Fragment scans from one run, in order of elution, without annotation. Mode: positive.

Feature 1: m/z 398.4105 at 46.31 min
#mz;rel_int (%)
368.3887;100
380.3888;82
300.3263;20
350.3792;16
338.3779;15
342.2242;8
196.8607;5
97.1006;5
102.0912;5
251.2866;5
392.9699;5
265.7557;5
329.2524;5
187.9970;4
106.9185;4
115.9724;4
373.7424;4
234.2072;4

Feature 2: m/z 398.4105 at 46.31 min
#mz;rel_int (%)
342.4139;100
370.6944;40
272.3073;19
362.9284;14
113.1203;13
369.9146;12
343.1921;10
213.1964;6
178.9055;6
390.0154;4
143.1684;4
218.2697;4

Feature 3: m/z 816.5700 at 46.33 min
#mz;rel_int (%)
631.8171;100
798.8290;40
264.3232;26
463.3947;18
461.3647;16
184.1356;16
799.7838;15
782.8170;14
697.7834;13
780.8138;13
704.8257;11
703.8204;11
462.7802;9
740.6858;5
757.0662;4
476.7637;4
662.6852;4
717.3268;4

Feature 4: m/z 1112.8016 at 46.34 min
#mz;rel_int (%)
283.2869;100
1096.0311;22
227.2307;16
255.2776;5

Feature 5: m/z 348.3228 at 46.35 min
#mz;rel_int (%)
331.3695;100
165.0287;31
293.1274;22
242.2482;15
247.0043;15
258.0287;14
292.3438;13
304.2654;12
240.7899;11
286.3189;10
271.1406;9
339.0513;9
239.2673;9

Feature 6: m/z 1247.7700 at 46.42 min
#mz;rel_int (%)
1136.3065;100
1045.0740;88
1135.4156;64
870.2627;49
882.7927;45
923.9565;40
1117.7305;39
692.8657;35
745.9729;31
1048.2690;29
361.3489;28
1202.3097;27
1150.2255;27
926.8192;22
1213.4951;21
1162.2970;21
1045.8700;20
1232.2998;20
698.2288;19
1197.9648;18
882.1915;16
1134.0190;16
874.7009;16
307.3567;15
1069.1195;13
683.8007;13
1193.0156;12
853.8052;12
897.7743;11
945.1002;11
1230.1841;11
879.9097;11
1011.9391;10
1189.4368;10
325.2344;10
354.3643;9

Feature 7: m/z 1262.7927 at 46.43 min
#mz;rel_int (%)
1150.7664;100
594.5256;48
639.8638;32
1189.0563;29
1233.3801;25
906.7874;25
1091.1556;24
895.8656;24
1059.2378;23
1214.1595;22
1230.5603;20
884.8204;20
1203.2439;19
1208.1477;18
905.8812;17
848.6470;16
1227.1514;15
878.5710;15
387.4232;15
1108.2391;15
810.1732;14
917.9559;13
1046.2207;13
725.4385;12
1101.9993;12
646.1342;10
1245.4752;10
345.2894;10
952.5149;10
962.4149;9
370.1628;9
1041.9403;9
1068.3083;8
684.8478;8
304.1667;8
1186.5295;7

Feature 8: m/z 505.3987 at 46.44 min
#mz;rel_int (%)
487.6557;100
449.4496;94
448.5100;22
469.6744;9
488.5889;7
486.7735;6
459.6635;5
431.5250;4

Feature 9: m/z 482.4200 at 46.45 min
#mz;rel_int (%)
464.6978;100
435.6511;22
463.6672;19
123.1588;10
429.5059;5
139.1705;5
425.7231;5
421.6519;5

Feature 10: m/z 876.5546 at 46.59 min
#mz;rel_int (%)
691.8655;100
858.9755;85
818.9039;85
791.9180;44
858.2599;42
859.9137;36
696.7781;28
547.7628;26
842.8580;26
817.8754;25
690.8547;22
301.1437;20
816.0731;18
820.5048;18
791.2753;18
816.9673;17
616.7233;17
840.9199;16
594.3396;16
381.3685;16
575.8391;16
841.8669;15
692.7034;14
844.8824;13
650.5836;12
789.8219;12
778.9186;12
481.5439;11
813.7904;11
662.5939;11
698.6814;10
746.8337;10
603.8135;9
629.8779;9
444.4817;9
802.8464;9

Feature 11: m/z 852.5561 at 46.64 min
#mz;rel_int (%)
834.8087;100
793.0715;91
837.3192;82
629.6988;73
767.8009;70
535.7240;68
697.7277;67
698.9823;56
804.7549;50
734.6384;50
667.7784;49
780.9639;42
731.3956;41
561.5468;41
754.8064;41
786.8879;40
793.8895;39
463.5513;37
570.5548;35
700.9341;35
421.9066;34
390.1514;33
777.2382;32
740.8712;31
775.9750;30
184.1185;30
662.8712;29
684.5586;28
666.7976;26
771.8795;25
774.8785;24
619.9065;23
794.6981;23
554.4717;23
726.9637;23
717.8177;22

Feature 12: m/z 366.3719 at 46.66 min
#mz;rel_int (%)
348.4020;100
240.2758;22
320.3976;12
311.3365;11
339.2675;11
111.1371;11
204.2264;9
97.1243;7
152.1995;7
309.3838;7
269.2548;6
180.2217;6

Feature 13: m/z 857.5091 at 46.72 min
#mz;rel_int (%)
283.1298;100
597.7182;76
575.7137;51
615.8361;8
284.0400;5

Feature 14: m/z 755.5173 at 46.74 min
#mz;rel_int (%)
737.7676;100
681.8149;44
337.3780;28
663.6310;27
339.4206;16
697.8538;16
696.9221;10
601.7926;9
737.1290;8
738.5220;8
643.7603;7
710.7379;6
577.9140;6
583.6925;6
555.6152;6
614.8212;5
695.8188;5
442.4963;5
569.7041;5
599.7279;5

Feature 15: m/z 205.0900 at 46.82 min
#mz;rel_int (%)
163.1074;100
187.0492;52
135.1476;44
187.9818;8
161.9916;8
69.0396;5
146.8382;4

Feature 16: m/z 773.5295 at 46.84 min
#mz;rel_int (%)
755.7554;100
601.8103;34
714.7501;30
737.8286;27
660.7532;23
661.7550;23
337.3943;21
675.8615;20
713.6732;19
588.7760;17
184.1030;17
756.8378;16
715.7867;11
754.8724;10
697.8307;10
185.0755;7
475.7599;6
681.7699;6
632.8279;5
619.7719;5
630.7234;5
728.7181;5
686.7688;5
741.9963;5
729.8693;4
765.5397;4

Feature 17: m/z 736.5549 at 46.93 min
#mz;rel_int (%)
475.4522;100
601.7651;35
679.7500;23
661.7119;18
719.7570;17
552.7881;16
339.4182;14
245.2909;14
455.5070;13
319.3699;11
681.7161;9
283.3298;7
457.5056;7
527.7963;7
211.2296;6
509.7957;6
677.8809;6
583.7246;5
663.7205;5
639.6284;4

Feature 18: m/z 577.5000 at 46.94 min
#mz;rel_int (%)
464.5467;100
340.4121;69
339.4154;48
463.5646;26
465.5555;22
352.3909;15
341.4070;15
351.4054;11
559.7432;10
561.6860;9
320.3805;9
237.2756;6
319.3860;6
504.6616;6

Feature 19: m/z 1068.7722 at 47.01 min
#mz;rel_int (%)
255.2315;100
283.2630;62
227.2003;57

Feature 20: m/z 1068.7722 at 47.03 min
#mz;rel_int (%)
255.2504;100
283.2906;98
227.2106;33
1052.0845;22
1051.2034;5

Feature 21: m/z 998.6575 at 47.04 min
#mz;rel_int (%)
512.7240;100
836.8984;44
494.7288;28
674.7260;27
887.1025;14
981.1497;10
836.0182;9
812.9530;5
938.4675;5
837.7892;4

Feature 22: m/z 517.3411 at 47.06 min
#mz;rel_int (%)
475.4395;100
461.4555;22
419.4826;8
405.4396;7

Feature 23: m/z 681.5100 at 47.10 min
#mz;rel_int (%)
184.0731;100
185.0766;36
186.0774;33
187.0814;4

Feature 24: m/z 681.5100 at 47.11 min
#mz;rel_int (%)
184.1418;100
185.1208;43
186.1117;23
663.8032;8

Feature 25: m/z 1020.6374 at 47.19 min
#mz;rel_int (%)
858.8291;100
859.9061;21

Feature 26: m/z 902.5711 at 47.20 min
#mz;rel_int (%)
817.8715;100
717.9122;53
885.1100;51
844.9120;49
842.8813;39
884.3627;35
789.7959;28
642.6183;24
817.1971;17
577.7041;16
790.8459;16
871.7738;15
803.1290;13
747.9196;13
730.8634;12
676.7647;12
825.8905;12
809.1101;11
310.3204;11
549.4891;11
843.8900;11
616.7700;10
703.7144;10
632.7872;10
590.5972;10
625.7316;10
858.0261;9
826.9941;9
575.7437;9
674.9943;9
648.6478;9
815.7865;9
560.8774;9
536.6135;9
620.5283;9
725.9230;8

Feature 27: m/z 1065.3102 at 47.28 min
#mz;rel_int (%)
1030.1340;100
1047.9764;98
953.2788;85
1031.2014;55
1047.0125;51
903.8282;41
963.3453;37
1029.2136;36
952.4315;35
700.8024;32
954.1284;29
1006.0969;28
289.3480;27
501.4819;26
1033.2480;25
1007.8687;25
1024.4983;24
558.7532;24
1028.0902;23
1050.4180;23
865.2778;23
306.7435;23
659.6508;21
908.9823;20
716.9658;20
363.3299;20
795.8735;19
450.4811;18
810.9585;18
934.4028;17
665.8069;17
979.5231;16
978.7284;16
896.0968;16
945.6686;16
783.0950;16

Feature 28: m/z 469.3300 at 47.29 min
#mz;rel_int (%)
183.2231;100
452.6502;97
329.3564;87
184.1890;84
427.4988;45
138.1076;38
139.1089;36
413.4531;32
394.7386;22
422.6885;20
432.6643;18
241.1288;18
396.6558;18
315.2950;17
216.2692;17
399.6606;15
184.8081;15

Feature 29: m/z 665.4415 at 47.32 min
#mz;rel_int (%)
607.6349;100
609.7524;58
608.6986;42
647.9158;27
646.9614;19
541.7001;10
553.5979;9
591.6965;6
540.7726;6
629.9135;6
648.7782;5
646.0806;5
552.8578;5
577.8147;4
471.6840;4
564.7374;4
467.8073;4

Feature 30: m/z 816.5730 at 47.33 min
#mz;rel_int (%)
210.2271;100
631.8304;94
798.8604;64
782.8660;26
799.8427;20
704.7521;11
184.1512;10
463.3660;9
461.4109;8
534.4405;7
758.9114;7
780.9436;6
798.1466;6
575.7268;6
729.6672;5
781.7673;4
788.6665;4

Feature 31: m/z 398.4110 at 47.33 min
#mz;rel_int (%)
380.3875;100
282.3153;69
368.3882;51
324.3614;15
300.3252;13
284.3319;12
354.3733;11
338.3753;9
356.3877;9
350.3774;9
310.3090;6
298.3459;6
324.3294;6
112.0758;4
370.3995;4

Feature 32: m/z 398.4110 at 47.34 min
#mz;rel_int (%)
381.4312;100
282.9980;64
314.8398;11
312.3691;8
362.7380;8
271.2981;8
389.4661;6
226.2798;6
339.7002;6
219.2574;6
355.4113;5
269.3391;5
171.1778;4

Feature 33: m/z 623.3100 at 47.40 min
#mz;rel_int (%)
606.4934;100
605.8049;40
322.1667;34
567.6468;15
604.7165;7

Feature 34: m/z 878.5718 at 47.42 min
#mz;rel_int (%)
287.1167;100
860.9077;79
861.9264;38
818.4093;19
791.8243;18
819.9459;14
820.9213;13
819.0299;11
842.9139;10
851.1293;9
765.8816;9
834.7524;9
700.8538;8
860.0079;8
575.7471;8
693.7791;8
802.8682;8
716.8649;8
577.7112;7
623.5375;6
287.8802;6
679.6356;6
816.1077;6
846.9747;6
843.7894;6
739.8660;5
817.1904;5
793.8224;5
796.1019;5
641.7125;5
736.7284;5
844.9951;5
558.8199;5
833.6326;5
341.3707;5
601.0998;5

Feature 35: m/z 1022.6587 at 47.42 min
#mz;rel_int (%)
1022.6489;100
264.2683;12
860.5964;5
518.4969;5
153.0151;3
348.9466;3
526.5403;3
229.9199;3
381.8112;3
622.9399;3
372.6930;3
620.4947;3
450.6510;3
457.8351;3
98.8881;2
232.0399;2

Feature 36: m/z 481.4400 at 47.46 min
#mz;rel_int (%)
138.1803;100
140.1661;54
462.6529;49
141.1221;20
182.2176;18
123.1619;14
445.4984;14
425.4716;12
434.7631;11
341.2977;8
453.6835;7
121.1581;7
298.3662;6
433.7066;5
420.7018;5
452.7010;5
366.8691;4
449.5330;4

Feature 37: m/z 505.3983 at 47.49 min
#mz;rel_int (%)
487.6642;100
449.4950;34
486.9512;10
459.7245;9
469.8124;8
488.5438;7
445.7414;7
337.1897;5

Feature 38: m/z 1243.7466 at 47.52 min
#mz;rel_int (%)
1226.0573;100
930.8783;56
801.8175;13
1091.0884;13
1212.1454;13
971.8976;11
1131.3090;9
1105.2238;8
392.9161;8
622.6110;8
938.1263;7
1199.8823;7
1234.7842;7
853.0610;6
768.5253;5
669.7590;5
1202.2441;5
906.1177;5
1127.2161;5
1228.0316;5
397.3011;5
1072.2499;5
858.7042;5
653.7423;5
857.6112;5
740.1055;5
704.7618;4
977.0991;4
987.9554;4
580.5859;4

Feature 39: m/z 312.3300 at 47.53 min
#mz;rel_int (%)
295.3423;100
243.8842;48
269.3382;48
139.1327;39
183.2093;38
152.0391;35
240.0546;30
237.7569;26
275.7031;26
255.2939;19
124.1190;15
223.8849;14
207.0280;14
165.1825;13

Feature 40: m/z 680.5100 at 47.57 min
#mz;rel_int (%)
184.0731;100
185.0766;28
186.0774;14

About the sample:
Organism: Homo sapiens
Acquired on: LTQ Orbitrap Velos
Preparation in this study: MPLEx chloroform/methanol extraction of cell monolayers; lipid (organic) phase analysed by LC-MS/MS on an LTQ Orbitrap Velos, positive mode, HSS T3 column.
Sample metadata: time: 24 h; treatment: mock infection; material: primary human airway epithelial cells; method: lipidomics LC-MS/MS positive mode, HSS T3 column, LTQ Orbitrap Velos
Data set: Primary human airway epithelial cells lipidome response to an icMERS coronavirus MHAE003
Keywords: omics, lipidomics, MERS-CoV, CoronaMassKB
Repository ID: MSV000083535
